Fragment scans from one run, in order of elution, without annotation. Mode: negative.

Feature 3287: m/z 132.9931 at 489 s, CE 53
68.9961|1000 115.0052|309 117.9891|217 124.9067|206

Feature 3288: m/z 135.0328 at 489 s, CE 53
57.8925|312 63.0173|276 92.0264|1000 135.0330|555

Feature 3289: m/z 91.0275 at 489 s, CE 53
50.0083|920 51.1886|799 52.2502|838 54.1651|824 57.8928|826 63.8971|946 72.7278|883 78.5961|1000 89.3256|942

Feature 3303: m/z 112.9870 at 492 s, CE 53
68.9958|1000 112.9867|42

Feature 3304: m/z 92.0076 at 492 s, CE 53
54.6693|874 83.4857|1000

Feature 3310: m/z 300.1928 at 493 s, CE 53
69.9815|205 91.9881|1000 91.9946|794 95.0251|245 157.0444|240 159.9417|274 300.1957|611

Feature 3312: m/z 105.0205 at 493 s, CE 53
59.0139|263 72.9088|237 72.9933|348 75.0090|291 105.0203|1000

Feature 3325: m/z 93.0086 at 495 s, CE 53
50.8077|531 56.6192|455 64.6272|489 84.6408|551 85.6136|610 93.0102|1000

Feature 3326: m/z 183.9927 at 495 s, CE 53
68.9959|1000 69.9992|508 91.9911|203 113.9904|171

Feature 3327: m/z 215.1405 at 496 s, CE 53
63.0318|127 91.9916|1000 110.0365|125 171.1517|156 215.1411|529

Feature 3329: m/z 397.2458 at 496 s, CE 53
91.9878|896 91.9942|1000 183.1513|520 308.9163|306 397.2454|688

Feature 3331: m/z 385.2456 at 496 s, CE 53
69.1787|389 73.2667|363 84.5361|420 91.9879|463 91.9931|1000 295.6440|528 295.9494|440

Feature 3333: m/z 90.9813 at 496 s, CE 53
57.4413|919 64.8283|934 66.7902|978 68.0184|886 73.8238|913 79.5082|907 84.7102|1000

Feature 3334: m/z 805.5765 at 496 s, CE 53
60.9813|125 78.9594|1000 91.9878|480 91.9943|588 118.9874|146 140.0509|166 216.9484|179 281.2471|199 292.1388|182 487.9143|150 599.9926|148 805.5750|293

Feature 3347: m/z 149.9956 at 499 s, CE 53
55.0079|591 91.9923|657 106.0060|723 141.8966|709 149.9954|1000

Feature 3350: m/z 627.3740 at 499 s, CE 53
68.0613|274 197.9079|246 227.1411|319 357.7833|271 443.4049|276 627.3753|1000

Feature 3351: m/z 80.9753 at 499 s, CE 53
52.3463|869 61.6889|1000 67.1781|992 70.6199|894 76.0373|992

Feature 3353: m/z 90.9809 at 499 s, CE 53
57.6351|1000 59.9453|999

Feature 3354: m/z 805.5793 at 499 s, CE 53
78.9595|891 91.9903|1000 92.8843|203 170.1334|210 187.7788|279 400.3159|266 416.3737|246 805.5786|425

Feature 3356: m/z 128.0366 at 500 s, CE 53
51.1917|540 62.1489|543 65.2848|592 91.9905|1000 93.1002|757 93.3331|929

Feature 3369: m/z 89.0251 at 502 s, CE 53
58.0738|18 71.0140|55 79.0067|18 89.0252|1000

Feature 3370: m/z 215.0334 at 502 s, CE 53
87.5917|541 88.8089|604 91.9935|1000 92.1405|609

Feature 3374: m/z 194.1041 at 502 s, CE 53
53.8629|231 71.8376|186 78.2319|209 91.9888|1000 100.0619|239 105.0355|250 112.6914|222

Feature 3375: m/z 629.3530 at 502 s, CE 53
73.0412|143 73.0919|167 75.0730|139 88.0415|236 88.9223|160 91.9891|356 91.9940|211 129.1048|249 130.0899|212 165.9935|186 225.1360|180 242.1884|185 356.1842|177 471.3957|187 629.3517|1000

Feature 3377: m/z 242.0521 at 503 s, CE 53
61.9883|1000 93.2387|86 116.0231|97 128.7898|85 161.8791|81 213.6719|79

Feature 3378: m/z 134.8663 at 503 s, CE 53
60.9186|73 65.0145|149 89.0249|97 91.9937|89 92.0263|209 134.8667|1000

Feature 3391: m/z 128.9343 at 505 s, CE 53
65.9835|82 84.9436|1000 91.9900|168 112.4787|74

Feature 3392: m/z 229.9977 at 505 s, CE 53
68.9958|1000 69.9992|318 91.9919|64 112.9871|180 113.9904|212 114.9727|36 119.1429|35 157.0711|41 183.9921|47

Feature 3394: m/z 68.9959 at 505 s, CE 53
51.4826|758 52.1204|1000 58.8672|910

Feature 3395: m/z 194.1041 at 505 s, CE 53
59.9383|563 91.9901|1000 100.5647|607 118.9425|674 173.5006|652

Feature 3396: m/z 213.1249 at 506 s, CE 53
51.7970|327 65.2028|315 71.5502|367 91.9910|1000 107.6111|334 123.7358|386 213.1250|922

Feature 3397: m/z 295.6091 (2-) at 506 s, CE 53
69.5240|56 72.3049|62 73.9291|57 78.9855|54 79.9577|701 80.9655|94 85.5125|67 91.9927|86 96.9612|1000 106.9826|115 126.9795|67 138.4451|70 140.4399|67 142.0029|63 149.7617|63 184.7787|65 214.9502|80 222.7101|74 228.1975|65 295.6090|148 494.2591|155 576.7130|79

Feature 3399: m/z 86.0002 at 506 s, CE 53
50.6662|111 57.5985|116 86.0001|1000

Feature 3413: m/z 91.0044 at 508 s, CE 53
53.0153|863 54.8611|848 56.2518|938 60.0795|1000

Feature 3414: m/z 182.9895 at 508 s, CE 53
68.9958|1000 112.9871|289

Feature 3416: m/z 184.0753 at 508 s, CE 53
68.9958|1000 69.9993|485 77.8715|54 91.9919|84 93.9598|57 101.8835|61 112.9871|123 113.9902|173

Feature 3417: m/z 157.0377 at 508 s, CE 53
61.8707|559 69.2823|617 91.9935|1000 100.0829|608 112.0678|563 114.7253|653 135.3773|622

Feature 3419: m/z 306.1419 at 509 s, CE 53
51.0613|234 71.0254|339 91.9903|680 97.0057|1000 139.9966|365 149.1342|344 206.0696|402

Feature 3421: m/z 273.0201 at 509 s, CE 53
60.9342|130 68.9959|1000 89.0249|274 91.9916|156 114.9014|129 245.0414|127

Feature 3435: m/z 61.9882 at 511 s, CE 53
61.9883|1000

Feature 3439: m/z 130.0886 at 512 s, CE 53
54.0991|135 59.1018|135 61.8155|144 61.9883|284 67.4388|171 77.3796|168 82.7261|171 91.9918|282 117.3742|152 130.0886|1000

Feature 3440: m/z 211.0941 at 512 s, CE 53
61.9883|1000 62.9592|44 79.9577|105 91.9931|120

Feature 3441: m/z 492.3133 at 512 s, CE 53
91.9898|937 135.1129|949 228.8135|851 279.1487|1000

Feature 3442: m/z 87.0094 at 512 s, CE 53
63.1081|644 63.5877|563 75.2678|574 75.3711|629 80.6208|588 82.7509|602 87.0094|1000

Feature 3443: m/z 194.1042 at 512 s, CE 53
56.2685|573 58.8016|726 60.8247|629 68.3042|812 69.8195|648 91.9928|1000 148.8932|841 185.5770|692

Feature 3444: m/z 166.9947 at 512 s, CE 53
68.9960|1000 81.0605|308 82.9262|302 91.9916|563 115.0863|324 120.9924|292

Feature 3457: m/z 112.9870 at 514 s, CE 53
68.9958|1000 112.9871|34

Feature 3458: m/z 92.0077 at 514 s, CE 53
59.6697|772 66.4058|816 70.3305|760 73.6576|917 74.7363|1000 75.3435|821 78.8484|825 89.2152|852

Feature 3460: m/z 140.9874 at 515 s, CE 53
68.9960|488 76.9706|770 91.9909|1000 105.0841|397 109.9760|386

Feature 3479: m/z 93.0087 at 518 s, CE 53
50.0764|308 65.0146|1000 69.0753|312 93.0104|843

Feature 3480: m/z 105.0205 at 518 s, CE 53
59.0138|303 72.9933|279 75.0089|322 91.9907|93 105.0206|1000

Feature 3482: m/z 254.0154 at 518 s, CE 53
61.9883|1000 91.9929|33 146.9891|27 160.9354|22

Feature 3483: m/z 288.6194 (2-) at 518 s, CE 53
50.3059|51 51.2257|43 71.9988|49 79.9578|674 80.9657|1000 84.5731|54 91.9920|166 106.9827|58 124.0089|112 185.6140|54 204.2780|59 401.6772|61 496.2735|613

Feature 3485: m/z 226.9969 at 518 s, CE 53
53.0641|361 59.0137|450 62.9048|445 71.0140|1000 87.0769|475 91.9933|746 112.9897|915

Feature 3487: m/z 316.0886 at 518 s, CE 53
55.4750|45 60.2401|51 61.9884|1000 65.6404|54 91.9894|91 95.2512|55 96.1626|59 103.4643|57 112.7723|52 185.3187|60

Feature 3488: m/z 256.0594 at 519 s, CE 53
51.0043|326 59.0545|349 61.0378|358 67.0402|404 91.9915|1000 111.8710|416 122.0512|387 125.8506|427 202.9905|434 203.0402|412

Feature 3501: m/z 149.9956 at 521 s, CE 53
68.4892|370 79.5962|428 82.7789|461 91.9889|405 94.8143|426 106.0062|773 138.5349|389 149.9963|1000

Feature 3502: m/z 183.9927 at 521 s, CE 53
60.0859|50 68.9958|1000 69.9991|393 91.9916|90 112.9873|83 113.9902|216 124.1170|47

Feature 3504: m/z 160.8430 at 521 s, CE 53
77.8794|47 91.9916|79 106.0724|44 146.8795|58 160.8433|1000

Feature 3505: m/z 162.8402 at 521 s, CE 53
51.0513|40 91.9892|64 140.0075|58 146.1092|57 162.8403|1000

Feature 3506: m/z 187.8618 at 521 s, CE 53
59.8965|41 61.9884|1000 91.9891|55 106.0714|49 141.8694|617 159.8800|430 187.8625|68

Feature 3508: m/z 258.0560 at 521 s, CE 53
59.2034|786 61.5884|710 184.8779|1000 221.8422|887

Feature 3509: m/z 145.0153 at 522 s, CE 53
50.3367|401 55.1930|462 77.3741|597 91.9895|1000 99.0789|544 102.6701|645

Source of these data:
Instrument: Thermo Q Exactive Orbitrap
Study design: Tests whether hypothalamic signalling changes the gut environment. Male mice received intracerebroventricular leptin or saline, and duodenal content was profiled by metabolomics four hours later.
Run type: pooled QC
This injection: material: Duodenum; chromatography: HILIC; Merck SeQuant ZIC-HILIC (150 x 2.1 mm, 5 µm)
Dataset: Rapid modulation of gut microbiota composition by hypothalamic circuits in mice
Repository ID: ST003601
